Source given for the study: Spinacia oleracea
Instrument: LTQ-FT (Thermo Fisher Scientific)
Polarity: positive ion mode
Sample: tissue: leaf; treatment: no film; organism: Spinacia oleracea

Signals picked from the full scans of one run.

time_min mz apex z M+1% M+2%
6.56 368.562 2.6e4 - - -
6.56 345.528 2.6e4 - - -
6.56 539.604 2.6e4 - - -
6.56 368.559 2.5e4 - - -
6.56 307.136 2.3e4 - - -
6.56 327.705 2.1e4 - - -
6.56 394.874 2.1e4 - - -
6.56 460.688 1.8e4 - - -
6.56 368.555 1.6e4 - - -
6.56 691.001 1.3e4 - - -
6.58 394.880 2.9e4 - - -
6.58 460.715 2.8e4 - - -
6.58 614.245 2.7e4 - - -
6.58 307.143 2.0e4 - - -
6.58 345.524 1.6e4 - - -
6.58 327.691 1.5e4 - - -
6.58 307.140 1.3e4 - - -
6.58 368.551 1.3e4 - - -
6.61 685.241 2.4e4 - - -
6.61 425.248 1.1e4 - - -
6.65 726.360 1.6e4 - - -
6.68 353.085 1.0e4 - - -
6.68 379.038 9.3e3 - - -
6.70 214.051 3.3e4 - - -
6.70 315.129 1.6e4 - - -
6.70 614.235 1.3e4 - - -
6.70 552.814 1.1e4 - - -
6.73 495.115 2.3e4 - - -
6.73 493.117 2.1e4 - - -
6.76 614.253 3.2e4 - - -
6.76 272.134 2.9e4 - - -
6.76 235.181 2.9e4 1 17 -
6.76 597.225 2.1e4 - - -
6.76 380.033 1.8e4 - - -
6.76 402.161 1.6e4 - - -
6.76 285.118 1.1e4 - - -
6.79 343.124 3.2e4 - - -
6.79 614.272 2.8e4 - - -
6.79 921.400 1.7e4 - - -
6.79 502.593 1.4e4 - - -
